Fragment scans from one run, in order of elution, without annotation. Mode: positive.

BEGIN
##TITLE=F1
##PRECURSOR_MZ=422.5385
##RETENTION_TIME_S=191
|ProductMz|Abundance %|
|:---|:---|
|98.9729|24|
|131.0010|84|
|149.0120|100|
|167.0214|85|
|294.9955|22|
|331.9542|21|
END

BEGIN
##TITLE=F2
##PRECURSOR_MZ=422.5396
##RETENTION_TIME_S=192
|ProductMz|Abundance %|
|:---|:---|
|131.0023|74|
|149.0118|100|
|167.0233|49|
|351.9651|18|
|415.9728|21|
END

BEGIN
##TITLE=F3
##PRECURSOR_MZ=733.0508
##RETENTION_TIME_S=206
|ProductMz|Abundance %|
|:---|:---|
|115.0355|14|
|131.0010|31|
|149.0131|36|
|167.0203|15|
|377.0198|51|
|386.0180|18|
|602.0258|14|
|622.0234|100|
|623.0464|27|
|644.0117|57|
|645.0131|10|
END

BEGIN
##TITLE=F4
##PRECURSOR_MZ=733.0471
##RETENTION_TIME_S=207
|ProductMz|Abundance %|
|:---|:---|
|115.0356|9|
|131.0016|29|
|149.0103|29|
|167.0267|12|
|377.0159|34|
|386.0161|7|
|602.0269|11|
|622.0289|100|
|623.0377|20|
|644.0104|33|
END

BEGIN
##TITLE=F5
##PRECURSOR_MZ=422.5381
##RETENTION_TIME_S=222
|ProductMz|Abundance %|
|:---|:---|
|112.9880|11|
|131.0000|69|
|149.0112|100|
|167.0218|38|
|377.0162|18|
END

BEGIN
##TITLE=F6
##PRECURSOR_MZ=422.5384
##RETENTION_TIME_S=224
|ProductMz|Abundance %|
|:---|:---|
|131.0017|100|
|149.0121|88|
|167.0222|47|
|269.9341|14|
|287.9471|13|
|393.9744|20|
END

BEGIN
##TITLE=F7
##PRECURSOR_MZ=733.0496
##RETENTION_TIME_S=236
|ProductMz|Abundance %|
|:---|:---|
|115.0360|14|
|131.0011|23|
|149.0110|31|
|150.0141|16|
|167.0228|24|
|377.0160|33|
|602.0259|26|
|622.0289|100|
|623.0295|21|
|644.0065|54|
END

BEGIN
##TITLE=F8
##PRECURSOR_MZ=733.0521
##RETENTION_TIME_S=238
|ProductMz|Abundance %|
|:---|:---|
|131.0022|38|
|149.0110|46|
|167.0237|11|
|377.0203|24|
|602.0243|9|
|622.0260|100|
|623.0300|23|
|641.0021|11|
|644.0097|51|
END

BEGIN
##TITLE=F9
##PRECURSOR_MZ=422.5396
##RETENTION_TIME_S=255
|ProductMz|Abundance %|
|:---|:---|
|131.0002|90|
|149.0129|100|
|151.0103|13|
|167.0233|28|
END

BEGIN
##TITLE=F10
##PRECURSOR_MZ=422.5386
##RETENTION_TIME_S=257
|ProductMz|Abundance %|
|:---|:---|
|112.9906|25|
|116.9852|16|
|131.0009|100|
|149.0126|86|
|167.0238|35|
|331.9521|14|
|377.0192|14|
|393.9696|19|
END

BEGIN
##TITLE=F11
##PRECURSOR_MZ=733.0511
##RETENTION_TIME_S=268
|ProductMz|Abundance %|
|:---|:---|
|131.0001|18|
|149.0117|37|
|167.0182|16|
|377.0122|44|
|602.0248|19|
|622.0280|100|
|623.0168|14|
|624.0396|8|
|644.0083|42|
|645.0116|10|
END

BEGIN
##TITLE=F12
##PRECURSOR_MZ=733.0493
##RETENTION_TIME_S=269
|ProductMz|Abundance %|
|:---|:---|
|131.0026|32|
|149.0126|63|
|167.0228|12|
|377.0178|45|
|602.0210|14|
|622.0288|100|
|623.0297|10|
|644.0104|53|
END

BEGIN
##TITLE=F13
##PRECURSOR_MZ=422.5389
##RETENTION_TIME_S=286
|ProductMz|Abundance %|
|:---|:---|
|131.0018|100|
|149.0109|71|
|167.0252|23|
|351.9492|12|
|393.9714|20|
END

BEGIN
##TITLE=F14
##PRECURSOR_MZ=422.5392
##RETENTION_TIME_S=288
|ProductMz|Abundance %|
|:---|:---|
|131.0007|63|
|149.0111|100|
|167.0197|37|
|308.9915|12|
END

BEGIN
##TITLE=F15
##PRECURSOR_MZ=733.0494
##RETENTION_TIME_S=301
|ProductMz|Abundance %|
|:---|:---|
|131.0016|29|
|149.0128|42|
|167.0224|12|
|377.0193|36|
|386.0223|13|
|602.0263|13|
|622.0266|100|
|644.0056|42|
|645.0063|15|
END

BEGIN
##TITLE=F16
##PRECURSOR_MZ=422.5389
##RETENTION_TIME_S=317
|ProductMz|Abundance %|
|:---|:---|
|58.9624|14|
|98.9743|22|
|130.9993|78|
|149.0128|100|
|167.0210|76|
|318.9792|13|
|331.9611|16|
|413.9747|20|
END

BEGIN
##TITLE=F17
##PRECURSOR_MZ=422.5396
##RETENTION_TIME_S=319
|ProductMz|Abundance %|
|:---|:---|
|112.9894|15|
|131.0013|86|
|149.0119|100|
|167.0210|20|
|233.0376|12|
|312.9665|11|
END

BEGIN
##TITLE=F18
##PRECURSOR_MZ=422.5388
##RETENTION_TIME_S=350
|ProductMz|Abundance %|
|:---|:---|
|98.9752|14|
|131.0001|70|
|149.0116|100|
|167.0208|42|
|393.9693|16|
END

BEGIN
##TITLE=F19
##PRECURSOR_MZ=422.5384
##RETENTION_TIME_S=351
|ProductMz|Abundance %|
|:---|:---|
|131.0010|100|
|149.0106|97|
|167.0238|39|
|297.4906|48|
|298.4856|22|
|307.4913|23|
|308.4882|17|
|318.4896|28|
|327.4995|39|
|376.5139|34|
END

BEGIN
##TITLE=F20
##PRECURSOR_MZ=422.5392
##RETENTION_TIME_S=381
|ProductMz|Abundance %|
|:---|:---|
|112.9914|28|
|131.0020|67|
|132.0036|22|
|149.0119|100|
|167.0211|45|
|415.9697|14|
END

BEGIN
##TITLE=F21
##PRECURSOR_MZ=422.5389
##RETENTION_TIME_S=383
|ProductMz|Abundance %|
|:---|:---|
|131.0022|100|
|149.0124|85|
|167.0239|21|
|331.9550|15|
|377.0106|16|
|393.9677|19|
END

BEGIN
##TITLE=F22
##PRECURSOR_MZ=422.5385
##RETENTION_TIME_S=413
|ProductMz|Abundance %|
|:---|:---|
|131.0012|100|
|149.0116|95|
|167.0208|32|
|297.4864|29|
|307.4905|23|
|317.4937|15|
|376.5158|29|
END

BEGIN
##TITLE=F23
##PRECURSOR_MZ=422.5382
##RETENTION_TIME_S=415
|ProductMz|Abundance %|
|:---|:---|
|98.9636|16|
|130.9998|100|
|149.0113|57|
|150.0168|12|
|167.0219|31|
END

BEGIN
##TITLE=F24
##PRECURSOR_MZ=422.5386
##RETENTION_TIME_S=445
|ProductMz|Abundance %|
|:---|:---|
|131.0005|100|
|149.0111|82|
|167.0194|18|
|297.4880|17|
|327.4992|18|
|329.4964|18|
|347.5017|21|
|376.5217|26|
|385.5233|21|
END

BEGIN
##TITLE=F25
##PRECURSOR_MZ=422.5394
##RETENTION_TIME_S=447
|ProductMz|Abundance %|
|:---|:---|
|131.0020|73|
|149.0104|100|
|167.0232|42|
|312.9673|27|
END

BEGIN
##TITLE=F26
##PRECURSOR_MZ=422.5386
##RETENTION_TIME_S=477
|ProductMz|Abundance %|
|:---|:---|
|131.0006|100|
|149.0133|79|
|167.0224|38|
|393.9737|21|
END

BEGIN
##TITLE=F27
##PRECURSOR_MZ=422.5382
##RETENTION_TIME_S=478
|ProductMz|Abundance %|
|:---|:---|
|131.0011|55|
|149.0125|100|
|167.0210|58|
|276.4833|17|
|297.4929|21|
END

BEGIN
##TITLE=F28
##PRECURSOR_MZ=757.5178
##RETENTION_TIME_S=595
|ProductMz|Abundance %|
|:---|:---|
|184.0727|44|
|184.8930|5|
|337.1072|6|
|617.5470|6|
|755.4496|7|
|757.5216|100|
END

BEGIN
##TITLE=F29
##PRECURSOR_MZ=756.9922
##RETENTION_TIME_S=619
|ProductMz|Abundance %|
|:---|:---|
|184.0720|29|
|284.8196|10|
|617.5633|8|
|755.4720|8|
|756.9964|100|
END

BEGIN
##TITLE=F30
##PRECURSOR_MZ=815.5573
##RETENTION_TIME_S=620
|ProductMz|Abundance %|
|:---|:---|
|184.0728|30|
|190.8981|4|
|337.0991|8|
|447.3058|5|
|621.4153|5|
|679.4598|4|
|815.5604|100|
END

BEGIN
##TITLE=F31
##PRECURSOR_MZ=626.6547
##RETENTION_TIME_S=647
|ProductMz|Abundance %|
|:---|:---|
|477.9907|5|
|478.9898|5|
|541.0092|12|
|542.0085|5|
|559.0165|6|
|622.0325|5|
|623.0317|100|
|624.0345|59|
|625.0350|8|
END

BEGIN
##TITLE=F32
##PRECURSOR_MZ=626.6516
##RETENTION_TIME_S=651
|ProductMz|Abundance %|
|:---|:---|
|478.9936|6|
|541.0097|11|
|542.0117|8|
|559.0187|7|
|622.0280|8|
|623.0328|100|
|624.0339|59|
|625.0338|9|
END

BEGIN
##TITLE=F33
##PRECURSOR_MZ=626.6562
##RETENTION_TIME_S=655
|ProductMz|Abundance %|
|:---|:---|
|190.9025|5|
|478.9887|5|
|540.0082|4|
|541.0092|12|
|542.0133|5|
|559.0178|6|
|622.0234|5|
|623.0317|100|
|623.3752|4|
|624.0345|58|
|625.0333|7|
END

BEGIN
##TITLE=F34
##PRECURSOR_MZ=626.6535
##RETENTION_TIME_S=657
|ProductMz|Abundance %|
|:---|:---|
|190.9013|5|
|456.9812|5|
|478.9920|6|
|540.0022|5|
|541.0046|12|
|542.0089|6|
|622.0330|7|
|623.0309|100|
|624.0330|64|
|624.3745|4|
|625.0345|7|
END

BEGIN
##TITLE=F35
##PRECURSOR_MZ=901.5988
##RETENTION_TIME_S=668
|ProductMz|Abundance %|
|:---|:---|
|87.0441|3|
|190.9044|2|
|337.1066|4|
|417.2516|3|
|475.2891|5|
|533.3389|8|
|591.3688|5|
|707.4491|4|
|765.4810|3|
|765.5179|3|
|899.6191|3|
|901.5967|100|
END

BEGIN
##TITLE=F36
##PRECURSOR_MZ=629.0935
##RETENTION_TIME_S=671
|ProductMz|Abundance %|
|:---|:---|
|154.0839|3|
|190.8983|8|
|409.2748|4|
|629.0904|100|
END

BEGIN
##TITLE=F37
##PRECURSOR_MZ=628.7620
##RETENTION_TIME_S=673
|ProductMz|Abundance %|
|:---|:---|
|124.0834|3|
|190.9010|8|
|496.3475|3|
|535.0205|3|
|563.3853|3|
|628.7587|100|
END

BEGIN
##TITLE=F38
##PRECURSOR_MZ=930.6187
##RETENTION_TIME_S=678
|ProductMz|Abundance %|
|:---|:---|
|87.0422|3|
|190.8965|2|
|200.1214|2|
|337.1114|3|
|341.1969|2|
|399.2337|3|
|417.2468|5|
|475.2921|5|
|533.3298|4|
|534.3275|2|
|591.3732|3|
|649.4104|4|
|707.4620|5|
|765.5057|2|
|881.5908|2|
|928.1307|3|
|928.6350|3|
|930.6198|100|
END

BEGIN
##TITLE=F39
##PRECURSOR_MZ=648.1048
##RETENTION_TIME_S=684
|ProductMz|Abundance %|
|:---|:---|
|337.1023|59|
|338.1058|11|
|389.2553|5|
|409.2677|8|
|467.3074|5|
|646.5568|5|
|648.1071|100|
END

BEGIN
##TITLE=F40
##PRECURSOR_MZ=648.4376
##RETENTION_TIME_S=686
|ProductMz|Abundance %|
|:---|:---|
|117.0888|4|
|190.9057|3|
|337.1029|57|
|338.1057|9|
|467.3107|5|
|563.3770|5|
|632.0929|3|
|648.4395|100|
END

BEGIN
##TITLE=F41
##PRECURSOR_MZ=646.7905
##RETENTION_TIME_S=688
|ProductMz|Abundance %|
|:---|:---|
|117.0909|20|
|337.1028|100|
|365.1170|12|
|505.3304|13|
|563.3657|11|
|632.0900|14|
|632.4232|20|
END

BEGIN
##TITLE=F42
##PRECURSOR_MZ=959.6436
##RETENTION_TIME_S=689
|ProductMz|Abundance %|
|:---|:---|
|157.1230|3|
|229.1399|3|
|475.2914|5|
|591.3726|4|
|649.4152|7|
|707.4520|6|
|765.5042|4|
|823.5358|3|
|881.5724|4|
|957.1454|3|
|957.6496|5|
|959.6406|100|
END

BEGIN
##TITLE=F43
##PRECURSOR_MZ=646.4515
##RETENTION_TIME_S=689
|ProductMz|Abundance %|
|:---|:---|
|337.1036|100|
|351.2258|29|
|389.2457|23|
|409.2697|25|
|417.2536|21|
|423.2642|24|
|632.0911|27|
|632.4218|29|
END

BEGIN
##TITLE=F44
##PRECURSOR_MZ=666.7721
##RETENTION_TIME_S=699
|ProductMz|Abundance %|
|:---|:---|
|132.9854|6|
|158.9662|11|
|394.2400|6|
|510.3167|6|
|651.4260|6|
|666.7690|100|
END

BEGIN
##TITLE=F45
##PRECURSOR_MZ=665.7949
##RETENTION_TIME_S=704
|ProductMz|Abundance %|
|:---|:---|
|158.9645|100|
|389.2521|42|
|438.2969|50|
|481.8203|41|
|533.3293|60|
|651.4288|97|
|651.7604|59|
|652.1028|44|
|662.7381|42|
|663.4603|42|
|663.5085|46|
END

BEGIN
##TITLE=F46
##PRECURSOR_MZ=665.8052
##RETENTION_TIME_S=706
|ProductMz|Abundance %|
|:---|:---|
|135.0024|71|
|158.9628|100|
|184.8867|36|
|337.0988|57|
|438.2923|43|
|447.2954|57|
|495.2711|43|
|563.3795|44|
|651.4437|36|
|651.7681|53|
END

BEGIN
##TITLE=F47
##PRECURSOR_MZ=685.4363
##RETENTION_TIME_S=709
|ProductMz|Abundance %|
|:---|:---|
|685.4365|100|
END

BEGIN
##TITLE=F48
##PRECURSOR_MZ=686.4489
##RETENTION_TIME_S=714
|ProductMz|Abundance %|
|:---|:---|
|135.0046|4|
|341.1998|3|
|394.2467|3|
|423.2639|3|
|452.2876|4|
|475.2874|4|
|510.8340|5|
|533.3347|4|
|591.3677|3|
|670.7766|5|
|671.1211|3|
|671.7753|3|
|683.4332|4|
|686.4483|100|
END

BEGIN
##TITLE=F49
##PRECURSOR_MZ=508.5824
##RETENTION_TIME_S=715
|ProductMz|Abundance %|
|:---|:---|
|135.0041|13|
|506.5646|5|
|508.5825|100|
END

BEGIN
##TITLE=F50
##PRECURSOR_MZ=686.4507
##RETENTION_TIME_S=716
|ProductMz|Abundance %|
|:---|:---|
|134.9997|3|
|200.1221|3|
|394.7481|3|
|423.2652|3|
|452.2863|6|
|452.7910|3|
|475.2869|6|
|533.3262|4|
|591.3682|3|
|670.7826|5|
|671.1244|4|
|684.4485|3|
|686.4523|100|
END

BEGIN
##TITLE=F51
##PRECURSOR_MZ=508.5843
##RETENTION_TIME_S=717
|ProductMz|Abundance %|
|:---|:---|
|135.0021|12|
|175.0314|4|
|508.5831|100|
END

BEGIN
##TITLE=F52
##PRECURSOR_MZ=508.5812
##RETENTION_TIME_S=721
|ProductMz|Abundance %|
|:---|:---|
|135.0038|11|
|506.5675|3|
|508.5801|100|
END

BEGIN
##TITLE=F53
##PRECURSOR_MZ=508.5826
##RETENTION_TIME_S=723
|ProductMz|Abundance %|
|:---|:---|
|132.9892|3|
|135.0013|11|
|508.5832|100|
END

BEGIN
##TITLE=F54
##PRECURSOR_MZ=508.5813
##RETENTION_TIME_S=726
|ProductMz|Abundance %|
|:---|:---|
|135.0019|12|
|508.5808|100|
END

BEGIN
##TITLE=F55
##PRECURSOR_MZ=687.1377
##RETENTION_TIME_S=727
|ProductMz|Abundance %|
|:---|:---|
|135.0030|7|
|467.3125|5|
|621.4200|4|
|685.4388|33|
|687.1365|100|
END

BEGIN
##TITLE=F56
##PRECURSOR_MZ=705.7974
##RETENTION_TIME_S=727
|ProductMz|Abundance %|
|:---|:---|
|203.0518|5|
|337.1024|6|
|365.1341|10|
|423.2763|6|
|481.3141|6|
|539.3538|4|
|687.1309|5|
|690.1343|6|
|690.4629|6|
|705.7985|100|
END

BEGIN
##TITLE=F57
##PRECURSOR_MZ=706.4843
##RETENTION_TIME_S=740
|ProductMz|Abundance %|
|:---|:---|
|135.0033|11|
|337.1086|8|
|365.1375|18|
|438.2882|7|
|706.4828|100|
END

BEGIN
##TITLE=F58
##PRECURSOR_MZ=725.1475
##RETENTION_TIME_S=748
|ProductMz|Abundance %|
|:---|:---|
|135.0016|7|
|417.2530|4|
|452.2789|5|
|475.2848|6|
|685.4379|11|
|686.4377|7|
|707.4644|4|
|709.4713|4|
|709.8066|7|
|725.1454|100|
END

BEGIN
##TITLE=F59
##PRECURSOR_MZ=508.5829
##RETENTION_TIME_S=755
|ProductMz|Abundance %|
|:---|:---|
|135.0036|11|
|506.5677|5|
|508.5822|100|
END

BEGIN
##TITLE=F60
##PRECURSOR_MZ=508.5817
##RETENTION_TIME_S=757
|ProductMz|Abundance %|
|:---|:---|
|132.9870|4|
|135.0013|12|
|270.3135|4|
|506.5680|3|
|508.5832|100|
END

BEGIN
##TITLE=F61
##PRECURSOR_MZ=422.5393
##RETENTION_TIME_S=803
|ProductMz|Abundance %|
|:---|:---|
|98.9744|22|
|131.0006|100|
|149.0106|59|
|167.0248|36|
|294.9128|11|
|307.9294|11|
|413.9678|11|
END

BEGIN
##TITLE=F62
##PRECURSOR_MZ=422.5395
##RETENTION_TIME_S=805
|ProductMz|Abundance %|
|:---|:---|
|112.9886|17|
|131.0015|91|
|149.0124|100|
|167.0237|40|
|326.8820|13|
|393.9754|23|
END

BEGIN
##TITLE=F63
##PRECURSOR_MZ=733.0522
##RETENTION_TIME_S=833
|ProductMz|Abundance %|
|:---|:---|
|131.0002|29|
|149.0114|36|
|377.0155|40|
|386.0221|14|
|622.0282|100|
|623.0267|21|
|644.0110|79|
|645.0008|12|
END

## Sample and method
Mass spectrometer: maXis
Study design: Untargeted LC-MS/MS metabolomics of commercial and homemade fermented beverages and related liquid foods (beer, wine, kombucha, spirits, kefir and others) from the Global FoodOmics project. Samples differ by product type and there is no experimental intervention.
Sample: method: C18 RP-UHPLC, positive mode, maXis Impact; run type: blank
Project: GFOP - Food - Plate3 fermentedLQ
Accession: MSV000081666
